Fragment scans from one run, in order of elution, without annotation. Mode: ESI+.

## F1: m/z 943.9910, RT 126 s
141.0594 [15] | 197.9856 [12] | 232.9826 [37] | 294.1318 [12] | 332.1234 [13] | 366.9581 [13] | 384.9342 [13] | 523.5264 [13] | 525.4952 [12] | 644.0156 [12] | 652.9801 [13] | 664.9636 [23] | 849.8793 [13] | 943.9951 [100]

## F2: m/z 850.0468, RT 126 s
207.0159 [6] | 227.0925 [6] | 232.9869 [10] | 246.9201 [10] | 327.0562 [7] | 411.9423 [8] | 438.0258 [9] | 456.5429 [7] | 664.9616 [9] | 693.9902 [7] | 739.5451 [6] | 808.0083 [100] | 808.9915 [7] | 850.0496 [18]

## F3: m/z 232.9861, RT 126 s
83.0504 [14] | 111.0788 [11] | 125.0190 [14] | 139.0803 [14] | 153.0271 [18] | 163.0217 [18] | 175.0225 [14] | 190.9623 [20] | 197.0505 [14] | 197.1191 [14] | 199.1712 [11] | 208.9734 [25] | 212.1287 [16] | 232.9861 [100]

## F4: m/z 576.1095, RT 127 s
138.0535 [60] | 139.0591 [7] | 153.0793 [18] | 157.9717 [5] | 170.0801 [15] | 200.0389 [100] | 201.0377 [7] | 202.0350 [16] | 226.9724 [5] | 264.0336 [5] | 353.2721 [5] | 482.4731 [6] | 495.9044 [5] | 576.1086 [17]

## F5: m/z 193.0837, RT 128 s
107.9272 [17] | 112.0728 [14] | 123.0431 [13] | 135.0443 [46] | 138.0667 [100] | 145.0264 [18] | 151.0208 [18] | 153.0896 [13] | 166.1328 [15] | 167.0850 [17] | 172.9943 [21] | 176.1408 [14] | 178.0264 [21] | 187.1912 [16]

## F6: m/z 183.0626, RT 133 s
97.9700 [15] | 99.0800 [15] | 113.9635 [34] | 115.9445 [15] | 141.0541 [13] | 141.9582 [63] | 142.9823 [13] | 152.0670 [12] | 154.0170 [14] | 155.0279 [12] | 159.9708 [72] | 161.0699 [11] | 161.9613 [11] | 183.0631 [100]

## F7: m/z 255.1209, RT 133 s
121.0996 [6] | 123.0413 [15] | 125.0230 [5] | 181.0865 [56] | 195.1023 [11] | 197.0774 [5] | 212.0441 [7] | 217.8784 [5] | 218.0486 [5] | 234.0809 [5] | 238.1269 [8] | 242.0195 [7] | 253.1286 [6] | 255.1217 [100]

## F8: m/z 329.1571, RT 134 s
151.1092 [16] | 156.0746 [30] | 157.0893 [16] | 171.0959 [24] | 197.0791 [17] | 198.0828 [16] | 205.0295 [15] | 207.1171 [17] | 211.0939 [16] | 239.0787 [15] | 269.1261 [31] | 271.0031 [15] | 327.1827 [23] | 329.1526 [100]

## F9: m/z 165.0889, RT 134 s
84.9572 [29] | 119.0869 [16] | 120.0820 [10] | 125.0368 [15] | 125.9751 [12] | 149.0110 [14] | 150.0672 [15] | 151.0438 [13] | 154.0396 [14] | 158.0447 [19] | 165.0897 [100]

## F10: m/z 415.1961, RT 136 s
86.0971 [14] | 110.0767 [5] | 123.1195 [4] | 132.1013 [15] | 157.0977 [5] | 159.0658 [15] | 216.1227 [100] | 217.1292 [7] | 242.1418 [7] | 251.1325 [5] | 284.1880 [4] | 288.0164 [4] | 301.0746 [7] | 373.0615 [4]

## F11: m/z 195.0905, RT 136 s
96.9387 [9] | 127.0591 [11] | 138.0669 [25] | 139.0698 [11] | 146.0040 [13] | 149.0761 [12] | 152.9341 [10] | 168.9873 [11] | 170.9753 [9] | 171.0703 [11] | 176.0937 [10] | 177.1007 [14] | 190.0378 [11] | 195.0902 [100]

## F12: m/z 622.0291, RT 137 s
182.9688 [6] | 212.9123 [5] | 232.9214 [5] | 245.9395 [5] | 250.9123 [7] | 289.9424 [14] | 331.9539 [6] | 393.9741 [4] | 435.1829 [7] | 439.1445 [4] | 475.9932 [6] | 540.0059 [7] | 558.0094 [4] | 622.0306 [100]

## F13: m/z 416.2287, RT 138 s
89.0580 [4] | 101.0240 [3] | 123.1168 [14] | 144.1093 [3] | 145.0478 [20] | 162.0703 [7] | 177.1125 [3] | 202.1089 [73] | 203.1103 [9] | 210.1189 [4] | 216.1224 [4] | 228.1164 [3] | 239.1528 [3] | 416.2296 [100]

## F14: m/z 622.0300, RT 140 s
226.9119 [4] | 245.9322 [5] | 246.9230 [5] | 269.9356 [5] | 274.9297 [5] | 287.9464 [7] | 318.9611 [4] | 331.9557 [7] | 455.9824 [4] | 475.9999 [5] | 540.0038 [11] | 558.0204 [8] | 620.1772 [4] | 622.0315 [100]

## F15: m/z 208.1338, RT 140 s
103.0349 [9] | 117.0871 [11] | 123.1180 [10] | 134.0956 [11] | 136.0745 [9] | 143.0491 [9] | 150.0645 [11] | 162.1295 [21] | 168.0226 [12] | 168.0653 [10] | 180.1325 [9] | 181.1363 [9] | 185.1176 [10] | 208.1338 [100]

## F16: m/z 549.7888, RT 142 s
110.0712 [15] | 148.0789 [9] | 159.0922 [8] | 205.0198 [7] | 270.9022 [8] | 291.0176 [7] | 319.9461 [7] | 481.9924 [9] | 484.7740 [7] | 498.5213 [9] | 508.4916 [9] | 515.5254 [7] | 526.9893 [20] | 549.7875 [100]

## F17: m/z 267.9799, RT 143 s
117.0578 [61] | 118.0571 [24] | 137.0969 [14] | 149.0597 [15] | 196.9794 [16] | 203.1131 [16] | 207.1040 [17] | 209.1208 [16] | 222.9818 [20] | 223.9700 [38] | 223.9965 [31] | 225.9671 [100] | 260.1260 [15] | 267.9833 [87]

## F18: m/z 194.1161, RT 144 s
102.9312 [18] | 105.0356 [17] | 110.0704 [16] | 126.9999 [12] | 128.9831 [12] | 134.0511 [20] | 135.0427 [14] | 138.0653 [100] | 154.9652 [15] | 165.0108 [23] | 172.0240 [20] | 173.9989 [15] | 176.9640 [20] | 194.1151 [72]

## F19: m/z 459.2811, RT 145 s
89.0589 [23] | 117.0896 [21] | 133.0834 [66] | 134.0859 [24] | 167.1067 [16] | 219.1215 [16] | 222.1540 [17] | 239.1487 [21] | 279.1401 [16] | 295.0479 [17] | 306.0320 [17] | 325.0680 [16] | 429.1656 [16] | 459.2816 [100]

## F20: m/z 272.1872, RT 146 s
83.0112 [23] | 85.0276 [52] | 102.0567 [40] | 129.0917 [27] | 158.0904 [29] | 189.0713 [24] | 216.9849 [23] | 220.1647 [25] | 230.1348 [52] | 235.1694 [29] | 254.1040 [31] | 256.0816 [24] | 257.0428 [37] | 272.1888 [100]

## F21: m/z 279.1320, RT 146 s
123.1170 [6] | 129.0500 [5] | 147.0750 [5] | 151.0477 [4] | 153.0748 [4] | 161.9965 [5] | 171.1279 [8] | 204.0484 [4] | 233.1322 [4] | 250.1526 [6] | 258.1721 [7] | 261.0894 [5] | 262.1333 [5] | 279.1289 [100]

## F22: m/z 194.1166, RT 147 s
81.0680 [38] | 117.0551 [34] | 131.9987 [24] | 135.0469 [26] | 137.0687 [28] | 138.0673 [72] | 139.0346 [34] | 139.0727 [28] | 146.9975 [25] | 147.1153 [31] | 167.0560 [31] | 170.9767 [30] | 189.9962 [24] | 194.1164 [100]

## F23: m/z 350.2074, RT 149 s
80.9487 [7] | 83.0200 [8] | 84.0811 [13] | 102.0932 [14] | 123.1201 [14] | 143.0919 [7] | 145.0485 [15] | 166.0865 [8] | 202.1033 [19] | 203.1089 [17] | 242.7353 [8] | 243.1516 [43] | 331.2151 [7] | 350.2061 [100]

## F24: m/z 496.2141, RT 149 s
142.0904 [19] | 173.1262 [30] | 203.0597 [25] | 213.9176 [19] | 251.1326 [23] | 346.1573 [22] | 366.1682 [20] | 373.2000 [61] | 377.0011 [20] | 413.4274 [22] | 441.0898 [24] | 455.2031 [24] | 478.2001 [100] | 496.2132 [41]

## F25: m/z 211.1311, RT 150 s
84.9646 [6] | 111.1157 [5] | 113.0282 [6] | 126.9522 [4] | 128.9852 [4] | 131.0887 [5] | 149.0627 [4] | 153.0567 [6] | 155.0805 [4] | 170.0117 [5] | 178.9874 [4] | 183.0245 [5] | 189.0481 [7] | 211.1322 [100]

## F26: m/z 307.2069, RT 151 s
99.0441 [25] | 102.0922 [34] | 104.0541 [18] | 122.9516 [17] | 130.0560 [18] | 145.0487 [17] | 158.0618 [15] | 173.0804 [33] | 193.1389 [100] | 202.1070 [35] | 203.0513 [15] | 238.1654 [18] | 297.0103 [18] | 307.2070 [86]

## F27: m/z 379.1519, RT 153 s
115.0781 [16] | 141.9660 [17] | 182.0799 [21] | 196.0229 [16] | 203.0640 [13] | 207.0133 [14] | 215.0134 [16] | 248.0965 [18] | 259.1571 [13] | 261.1073 [14] | 277.1321 [17] | 337.1386 [16] | 343.1260 [17] | 379.1522 [100]

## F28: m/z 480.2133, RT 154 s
166.0856 [11] | 195.0943 [9] | 225.1046 [23] | 267.1189 [10] | 285.1298 [27] | 286.1255 [14] | 299.1355 [14] | 307.1182 [12] | 329.1675 [13] | 343.1421 [9] | 357.1617 [29] | 375.1675 [28] | 478.2054 [8] | 480.2165 [100]

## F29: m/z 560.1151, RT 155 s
131.0345 [5] | 138.0541 [25] | 153.0795 [4] | 165.0134 [6] | 167.0093 [6] | 182.0279 [5] | 185.0536 [19] | 200.0380 [100] | 202.0350 [8] | 362.0856 [4] | 384.0819 [4] | 389.1671 [4] | 557.1736 [4] | 560.1205 [5]

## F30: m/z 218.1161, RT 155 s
106.9920 [58] | 111.0434 [69] | 129.0142 [100] | 134.9837 [73] | 143.0133 [62] | 146.9735 [60] | 153.9384 [62] | 160.0757 [62] | 160.9882 [58] | 161.0655 [75] | 163.9946 [100] | 176.9879 [58] | 194.9937 [60] | 203.0249 [71]

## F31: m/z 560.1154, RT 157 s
137.0588 [11] | 138.0531 [30] | 153.0800 [25] | 185.0522 [22] | 200.0404 [100] | 242.9422 [10] | 245.1880 [11] | 261.1390 [10] | 410.8729 [12] | 434.9855 [11] | 443.2601 [10] | 459.0190 [11] | 499.0004 [11] | 540.9950 [11]

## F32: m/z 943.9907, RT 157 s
276.0598 [11] | 318.1765 [11] | 416.8840 [13] | 485.2462 [11] | 497.2283 [11] | 644.9225 [11] | 659.8453 [11] | 687.0265 [10] | 698.2021 [10] | 724.0455 [14] | 755.3330 [14] | 771.6911 [11] | 777.3010 [11] | 943.9893 [100]

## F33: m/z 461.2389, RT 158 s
130.0884 [13] | 174.9530 [11] | 210.0934 [12] | 211.0886 [14] | 227.1203 [14] | 255.1129 [100] | 256.1220 [13] | 283.1107 [63] | 284.1143 [20] | 337.0224 [12] | 390.3033 [12] | 429.2148 [71] | 430.2162 [53] | 431.2298 [13]

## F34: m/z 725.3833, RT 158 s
159.0935 [61] | 160.0958 [25] | 271.9722 [24] | 392.1509 [24] | 458.2426 [24] | 471.1516 [21] | 481.2481 [29] | 508.2903 [36] | 628.8477 [24] | 641.0217 [23] | 645.3681 [35] | 669.3450 [25] | 671.4045 [25] | 725.3840 [100]

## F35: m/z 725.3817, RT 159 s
132.0896 [24] | 166.0650 [19] | 221.0993 [24] | 230.0966 [17] | 277.1365 [24] | 350.1869 [21] | 395.2173 [24] | 430.2142 [19] | 443.9296 [18] | 476.0918 [18] | 501.7280 [20] | 508.8145 [23] | 659.8389 [21] | 725.3864 [100]

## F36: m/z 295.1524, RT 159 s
102.0842 [15] | 123.0448 [19] | 123.1183 [22] | 147.0492 [26] | 189.0411 [23] | 196.0850 [19] | 210.1468 [17] | 216.1010 [15] | 234.0450 [14] | 234.9987 [18] | 237.1046 [16] | 245.2229 [16] | 259.1328 [14] | 295.1486 [100]

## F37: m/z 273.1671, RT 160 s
97.0637 [6] | 102.0564 [5] | 137.0500 [5] | 184.0896 [6] | 185.9795 [5] | 199.0513 [6] | 207.0174 [5] | 213.1120 [6] | 228.9808 [5] | 231.0649 [6] | 234.0674 [6] | 239.0918 [6] | 271.1125 [9] | 273.1676 [100]

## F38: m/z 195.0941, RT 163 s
94.0660 [46] | 113.9422 [38] | 124.0764 [33] | 130.0631 [41] | 133.0180 [23] | 134.9927 [32] | 135.0491 [33] | 136.0502 [56] | 137.0586 [52] | 138.0636 [100] | 148.0764 [32] | 154.9636 [33] | 165.0591 [48] | 185.0101 [23]

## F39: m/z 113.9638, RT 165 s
90.9469 [4] | 91.0234 [8] | 100.9441 [3] | 108.0100 [8] | 113.9633 [100]

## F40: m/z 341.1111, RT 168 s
149.0651 [7] | 152.0536 [8] | 203.1036 [7] | 271.1342 [7] | 273.0053 [9] | 304.0932 [7] | 308.9830 [8] | 323.1035 [47] | 324.1019 [7] | 325.0450 [7] | 331.2351 [9] | 339.1919 [12] | 339.2136 [12] | 341.1134 [100]

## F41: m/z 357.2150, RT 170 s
123.1181 [28] | 143.0952 [19] | 145.0495 [14] | 159.0671 [25] | 176.0952 [8] | 202.1062 [15] | 216.1229 [30] | 217.1258 [7] | 242.1393 [6] | 245.1517 [7] | 250.1554 [91] | 263.1111 [6] | 324.2121 [10] | 357.2146 [100]

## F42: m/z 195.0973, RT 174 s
80.9460 [13] | 107.0496 [13] | 115.0079 [15] | 130.0668 [9] | 132.0799 [10] | 135.0398 [13] | 135.0812 [14] | 138.0505 [10] | 138.0690 [27] | 154.9479 [13] | 161.0942 [10] | 176.9715 [9] | 177.1102 [25] | 195.0941 [100]

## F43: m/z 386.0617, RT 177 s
110.0607 [10] | 138.0564 [19] | 152.0064 [6] | 185.0479 [8] | 197.0781 [8] | 219.0259 [6] | 231.0020 [13] | 264.0791 [6] | 301.1187 [7] | 306.9074 [8] | 322.1000 [10] | 324.0965 [6] | 352.0854 [8] | 386.0639 [100]

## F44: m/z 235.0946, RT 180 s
117.0565 [8] | 132.0017 [14] | 134.0970 [14] | 141.9434 [14] | 170.0448 [8] | 175.0187 [10] | 175.0576 [10] | 181.0378 [8] | 189.1089 [9] | 195.9105 [9] | 199.0156 [10] | 202.0640 [12] | 211.0813 [16] | 235.0959 [100]

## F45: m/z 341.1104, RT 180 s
89.0621 [19] | 116.0730 [10] | 139.1106 [10] | 141.0908 [11] | 152.0690 [11] | 197.1744 [15] | 204.9074 [11] | 255.1266 [10] | 256.1045 [15] | 306.0931 [14] | 323.1013 [48] | 323.1357 [13] | 339.1437 [18] | 341.1133 [100]

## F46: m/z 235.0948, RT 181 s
79.0529 [9] | 90.9462 [12] | 95.0468 [11] | 119.0885 [14] | 152.9294 [7] | 164.9871 [12] | 166.0962 [16] | 176.0798 [9] | 177.0051 [10] | 192.0940 [11] | 208.0643 [9] | 209.0279 [9] | 225.0995 [13] | 235.0929 [100]

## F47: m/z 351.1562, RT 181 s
163.0888 [27] | 164.0928 [19] | 170.1025 [14] | 190.0871 [24] | 191.0848 [18] | 205.0967 [43] | 206.1059 [19] | 207.1178 [16] | 210.1206 [15] | 239.1178 [14] | 244.2231 [14] | 275.8842 [14] | 349.1793 [22] | 351.1540 [100]

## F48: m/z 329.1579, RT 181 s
83.0247 [20] | 131.0013 [17] | 135.1154 [14] | 183.0637 [19] | 184.0359 [14] | 190.0138 [13] | 197.0803 [20] | 201.9731 [14] | 205.9788 [14] | 255.1243 [14] | 267.0869 [13] | 270.9210 [13] | 298.1243 [13] | 329.1541 [100]

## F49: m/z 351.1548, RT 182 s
86.0983 [6] | 137.1266 [8] | 147.0668 [8] | 148.0668 [5] | 163.0903 [7] | 164.0912 [11] | 187.0869 [9] | 205.0925 [11] | 206.1006 [9] | 207.1135 [11] | 250.1138 [6] | 313.1194 [5] | 349.1572 [8] | 351.1574 [100]

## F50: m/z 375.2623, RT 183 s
83.0481 [28] | 99.0807 [18] | 115.0727 [16] | 116.0380 [15] | 127.0727 [13] | 158.1189 [21] | 184.1085 [16] | 194.0815 [26] | 228.0883 [12] | 229.1048 [16] | 299.0994 [12] | 300.3476 [13] | 359.1209 [16] | 375.2610 [100]

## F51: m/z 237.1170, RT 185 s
122.0631 [6] | 123.0772 [5] | 136.9813 [6] | 139.1142 [6] | 154.9628 [6] | 167.0613 [7] | 174.1111 [5] | 181.1219 [8] | 190.0474 [9] | 190.9069 [6] | 191.1187 [100] | 192.1176 [17] | 193.0153 [5] | 199.0175 [6]

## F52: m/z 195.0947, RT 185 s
111.0819 [35] | 117.0904 [33] | 119.0135 [40] | 129.9950 [37] | 134.9475 [37] | 135.0232 [40] | 135.0473 [100] | 137.1074 [33] | 138.0650 [35] | 154.9642 [32] | 158.0326 [45] | 167.1154 [30] | 173.0368 [42] | 178.0220 [42]

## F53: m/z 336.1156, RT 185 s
115.0719 [7] | 131.0671 [8] | 136.0750 [8] | 182.0851 [16] | 185.0489 [20] | 204.9685 [6] | 237.0884 [8] | 239.0833 [9] | 265.0655 [7] | 274.0736 [10] | 278.3189 [9] | 303.0870 [8] | 334.0905 [16] | 336.1161 [100]

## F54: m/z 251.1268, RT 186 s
80.9465 [14] | 96.0525 [18] | 115.9662 [13] | 120.0825 [24] | 121.0818 [16] | 122.0597 [14] | 166.0912 [20] | 191.0698 [17] | 192.8902 [14] | 193.0865 [15] | 207.1338 [14] | 217.1609 [19] | 246.0091 [17] | 251.1254 [100]

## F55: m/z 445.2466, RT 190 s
137.1384 [11] | 151.0744 [14] | 175.1225 [11] | 260.1310 [12] | 267.1198 [29] | 271.2202 [13] | 290.2572 [12] | 294.9839 [11] | 299.1416 [100] | 300.1458 [35] | 315.7104 [10] | 357.0453 [13] | 389.1721 [11] | 443.2138 [18]

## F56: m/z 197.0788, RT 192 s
80.9470 [2] | 86.0704 [3] | 108.9604 [3] | 125.0341 [4] | 166.0548 [3] | 172.9908 [3] | 176.0188 [5] | 183.1447 [3] | 185.0849 [4] | 186.0924 [3] | 189.0392 [3] | 191.0504 [3] | 193.1275 [3] | 197.0787 [100]

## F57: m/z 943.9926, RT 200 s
319.0941 [11] | 322.0796 [9] | 324.9153 [10] | 340.9669 [10] | 379.0854 [10] | 384.0361 [11] | 505.0777 [8] | 675.1606 [10] | 727.0912 [10] | 753.1545 [9] | 856.9869 [10] | 863.4528 [8] | 888.7275 [11] | 943.9923 [100]

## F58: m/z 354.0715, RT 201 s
108.0457 [4] | 110.0587 [6] | 123.0462 [4] | 138.0553 [22] | 159.0948 [4] | 170.0275 [13] | 185.0513 [5] | 279.1169 [4] | 297.1179 [10] | 323.1012 [100] | 324.0955 [5] | 324.1157 [5] | 335.1114 [5] | 354.0740 [82]

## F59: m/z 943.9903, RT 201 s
82.9461 [10] | 130.0447 [10] | 136.0785 [10] | 264.1354 [11] | 292.9533 [10] | 307.0334 [10] | 323.0977 [9] | 425.1485 [9] | 453.0560 [9] | 486.7708 [9] | 489.2054 [9] | 568.5609 [11] | 866.9781 [9] | 943.9923 [100]

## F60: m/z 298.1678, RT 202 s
197.0712 [16] | 198.0781 [12] | 210.0941 [9] | 211.0886 [15] | 212.0954 [10] | 213.1045 [18] | 224.0784 [9] | 226.0764 [35] | 227.1195 [10] | 229.0997 [18] | 240.0867 [19] | 241.0985 [100] | 255.1152 [28] | 283.1079 [87]

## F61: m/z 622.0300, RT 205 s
185.9475 [6] | 227.1189 [4] | 229.9217 [4] | 245.9404 [6] | 247.9295 [3] | 287.9426 [5] | 309.9525 [4] | 415.9677 [5] | 475.9825 [3] | 477.9833 [4] | 489.9591 [3] | 540.0146 [11] | 541.0103 [6] | 622.0270 [100]

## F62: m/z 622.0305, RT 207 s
227.9287 [4] | 229.9378 [4] | 245.9332 [5] | 246.9237 [4] | 247.9398 [4] | 254.9256 [4] | 285.1260 [4] | 287.9473 [5] | 329.9572 [4] | 389.1070 [8] | 415.9657 [4] | 540.0063 [11] | 558.0181 [7] | 622.0262 [100]

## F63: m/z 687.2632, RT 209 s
279.0949 [10] | 279.1188 [18] | 297.1232 [10] | 311.1222 [11] | 323.0998 [95] | 337.1166 [13] | 355.1240 [100] | 356.1307 [24] | 433.4740 [11] | 508.9924 [11] | 516.5863 [12] | 619.1213 [17] | 684.2062 [11] | 687.2654 [16]

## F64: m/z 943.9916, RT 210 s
237.1431 [8] | 266.9364 [8] | 275.0846 [7] | 279.1562 [8] | 340.9958 [10] | 348.0969 [9] | 354.0383 [11] | 505.8214 [8] | 512.1223 [10] | 605.7311 [8] | 646.9489 [8] | 679.8900 [8] | 795.9669 [11] | 944.0053 [100]

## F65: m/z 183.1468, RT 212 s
97.9705 [43] | 118.0462 [25] | 121.1029 [51] | 123.0832 [34] | 128.0508 [25] | 136.9030 [30] | 138.0560 [74] | 141.9599 [100] | 156.1373 [36] | 159.9689 [64] | 161.1004 [28] | 165.0128 [44] | 165.0824 [29] | 166.0205 [29]

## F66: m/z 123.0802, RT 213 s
79.0517 [5] | 123.0833 [100]

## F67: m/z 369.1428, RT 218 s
123.0432 [9] | 131.0936 [7] | 152.0719 [23] | 163.0793 [7] | 253.1965 [7] | 279.1078 [8] | 289.2161 [7] | 303.1063 [7] | 309.2155 [8] | 323.0967 [47] | 324.1083 [10] | 329.0792 [9] | 367.1684 [9] | 369.1464 [100]

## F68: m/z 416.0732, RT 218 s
120.0947 [22] | 122.0296 [22] | 122.0609 [38] | 168.0632 [41] | 185.0520 [100] | 232.0280 [46] | 233.0963 [22] | 299.1399 [26] | 300.1456 [36] | 303.1354 [26] | 339.1777 [22] | 358.1774 [21] | 378.1123 [26] | 416.0697 [52]

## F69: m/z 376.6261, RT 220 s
88.0381 [37] | 152.9894 [66] | 225.1005 [41] | 239.1177 [40] | 243.1165 [41] | 245.0926 [34] | 247.1195 [35] | 267.2558 [38] | 284.1138 [41] | 297.1230 [100] | 314.1417 [38] | 323.0932 [81] | 324.1000 [45] | 330.1568 [38]

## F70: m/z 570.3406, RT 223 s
104.1075 [25] | 119.0867 [14] | 124.9996 [15] | 171.1519 [10] | 184.0729 [70] | 279.0857 [10] | 367.1916 [15] | 412.2122 [12] | 460.7582 [11] | 505.1834 [11] | 514.7379 [11] | 534.3268 [15] | 552.3219 [24] | 570.3412 [100]

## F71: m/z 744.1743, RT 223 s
164.9275 [24] | 300.1443 [33] | 332.0257 [27] | 379.0500 [29] | 395.0668 [41] | 421.0499 [26] | 423.0307 [33] | 560.2672 [26] | 608.1342 [34] | 609.1416 [32] | 610.1338 [25] | 687.2798 [25] | 726.1843 [29] | 744.1744 [100]

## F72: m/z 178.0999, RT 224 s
87.0438 [10] | 100.0755 [7] | 105.0700 [6] | 119.0364 [8] | 122.0583 [12] | 137.0705 [10] | 140.9492 [9] | 142.1211 [9] | 151.1140 [8] | 152.1081 [7] | 167.0826 [10] | 168.0776 [8] | 168.9914 [9] | 178.1002 [100]

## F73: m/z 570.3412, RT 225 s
104.1065 [15] | 121.0812 [10] | 144.0098 [8] | 176.0592 [8] | 182.0843 [9] | 184.0734 [100] | 255.1162 [9] | 305.1569 [12] | 375.1906 [8] | 483.1984 [8] | 522.2473 [10] | 552.3337 [18] | 568.2881 [8] | 570.3359 [69]

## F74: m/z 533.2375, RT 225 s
154.0642 [8] | 171.0952 [9] | 184.0822 [9] | 217.0170 [10] | 227.1229 [17] | 245.1300 [10] | 273.1209 [30] | 287.1404 [20] | 289.1167 [8] | 305.1507 [29] | 306.1528 [10] | 489.2503 [10] | 501.2041 [11] | 533.2376 [100]

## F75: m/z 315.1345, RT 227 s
95.0846 [9] | 102.0962 [11] | 120.9733 [11] | 123.1172 [10] | 167.0716 [11] | 202.1116 [13] | 213.1067 [12] | 245.0795 [10] | 247.0415 [10] | 253.1824 [9] | 255.1170 [24] | 287.1411 [17] | 299.1413 [9] | 315.1367 [100]

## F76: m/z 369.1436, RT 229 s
157.0911 [6] | 182.0717 [6] | 184.0712 [5] | 199.9095 [6] | 204.9835 [6] | 239.0889 [6] | 250.0780 [5] | 262.0359 [5] | 272.0960 [5] | 296.1557 [5] | 320.1530 [5] | 323.1014 [99] | 324.1003 [10] | 369.1413 [100]

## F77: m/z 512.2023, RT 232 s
133.1067 [24] | 301.1244 [28] | 317.1150 [29] | 331.1387 [20] | 352.1733 [24] | 412.2845 [37] | 466.2109 [19] | 494.1901 [77] | 495.1905 [30] | 496.1956 [19] | 496.2635 [22] | 509.3095 [26] | 510.2408 [35] | 512.2003 [100]

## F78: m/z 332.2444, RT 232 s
80.9475 [9] | 85.0294 [18] | 86.0294 [7] | 148.0764 [7] | 161.0716 [8] | 162.0584 [11] | 188.9230 [12] | 191.0847 [8] | 235.1684 [7] | 245.1079 [9] | 249.0378 [11] | 275.0848 [7] | 284.1794 [7] | 332.2465 [100]

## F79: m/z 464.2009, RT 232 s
123.0813 [14] | 183.0935 [10] | 203.0692 [45] | 209.1144 [11] | 210.1089 [16] | 288.1628 [40] | 297.1233 [100] | 298.1241 [17] | 299.1460 [17] | 303.1300 [10] | 332.1669 [19] | 333.1826 [12] | 404.1936 [13] | 405.2017 [10]

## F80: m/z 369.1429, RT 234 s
170.0832 [11] | 184.0977 [8] | 201.1286 [10] | 227.0496 [8] | 279.1107 [19] | 304.1300 [9] | 322.9478 [9] | 323.0992 [100] | 324.1047 [9] | 334.9685 [8] | 365.4401 [9] | 367.1764 [9] | 367.2081 [17] | 369.1463 [58]

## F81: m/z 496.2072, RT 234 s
152.0737 [14] | 225.0735 [18] | 226.0861 [13] | 227.1146 [10] | 228.0880 [24] | 243.1128 [56] | 255.1133 [55] | 285.1277 [45] | 301.1176 [52] | 302.1250 [19] | 303.1330 [100] | 304.1396 [21] | 478.1934 [12] | 494.2087 [14]

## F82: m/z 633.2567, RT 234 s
225.1048 [32] | 242.1060 [31] | 255.1112 [30] | 269.0955 [30] | 281.1013 [32] | 299.1029 [87] | 299.1396 [99] | 300.1348 [28] | 315.1356 [47] | 316.1208 [29] | 317.1158 [25] | 615.2335 [27] | 631.2470 [26] | 633.2517 [100]

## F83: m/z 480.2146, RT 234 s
144.9763 [20] | 210.0878 [23] | 237.1089 [19] | 244.0565 [19] | 252.1550 [19] | 276.1482 [23] | 299.1333 [32] | 304.1418 [30] | 333.1056 [19] | 335.2348 [21] | 443.8138 [22] | 452.2127 [67] | 453.2235 [21] | 480.2179 [100]

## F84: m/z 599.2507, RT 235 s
209.1216 [29] | 226.1122 [29] | 227.1180 [39] | 255.1173 [55] | 283.1095 [27] | 285.1141 [30] | 289.0151 [30] | 299.1402 [100] | 300.1318 [24] | 301.1194 [74] | 302.1195 [31] | 474.2158 [23] | 573.0174 [22] | 599.2451 [52]

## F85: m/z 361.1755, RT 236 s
186.1047 [7] | 187.1274 [4] | 215.1184 [77] | 216.0830 [7] | 216.1242 [16] | 299.1424 [4] | 301.1360 [5] | 312.1862 [5] | 315.1359 [26] | 316.1692 [4] | 343.1290 [7] | 355.1441 [4] | 359.1529 [4] | 361.1761 [100]

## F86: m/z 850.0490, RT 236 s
298.1292 [15] | 375.0021 [19] | 383.1009 [15] | 401.9561 [15] | 403.1340 [15] | 411.1000 [14] | 534.0582 [18] | 564.5166 [15] | 675.9928 [16] | 727.8790 [16] | 807.7764 [18] | 808.0003 [100] | 809.0006 [18] | 850.0507 [40]

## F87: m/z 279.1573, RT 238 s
116.0569 [6] | 133.0428 [9] | 140.0040 [6] | 149.0175 [6] | 163.0753 [7] | 179.1020 [10] | 182.9506 [6] | 211.1662 [9] | 229.0506 [10] | 239.9398 [8] | 245.0631 [6] | 261.0189 [6] | 277.2108 [6] | 279.1608 [100]

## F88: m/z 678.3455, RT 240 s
161.1348 [27] | 172.0776 [29] | 180.1020 [32] | 187.0902 [41] | 205.0969 [100] | 206.0669 [27] | 221.0616 [27] | 299.1427 [43] | 389.1161 [30] | 409.1472 [36] | 559.3088 [29] | 649.1481 [28] | 649.2440 [89] | 650.2632 [30]

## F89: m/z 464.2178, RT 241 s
134.0963 [7] | 203.1047 [11] | 211.1209 [10] | 238.1090 [9] | 251.1172 [8] | 281.1305 [10] | 297.1214 [93] | 298.1254 [11] | 299.1449 [12] | 301.1248 [9] | 328.1227 [8] | 340.2149 [8] | 389.1817 [8] | 464.2216 [100]

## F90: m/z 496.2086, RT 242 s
196.0988 [30] | 242.1086 [24] | 255.1071 [54] | 270.1346 [21] | 285.1244 [100] | 293.1078 [26] | 301.1172 [26] | 302.1248 [44] | 303.1330 [98] | 304.1393 [54] | 318.3061 [25] | 324.1071 [23] | 476.2619 [22] | 496.2138 [48]

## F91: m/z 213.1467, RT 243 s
84.9591 [3] | 97.9634 [4] | 123.0786 [6] | 131.9268 [4] | 132.9590 [3] | 141.0008 [3] | 143.0108 [4] | 143.9898 [3] | 155.1165 [3] | 169.0547 [4] | 169.9844 [4] | 172.9535 [4] | 173.0643 [3] | 213.1483 [100]

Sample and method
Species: Homo sapiens
Instrument: maXis 4G
Preparation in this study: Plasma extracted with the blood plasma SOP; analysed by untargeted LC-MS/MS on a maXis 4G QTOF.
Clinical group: healthy
Material: blood plasma
Dataset: Nobel twin study blood plasma
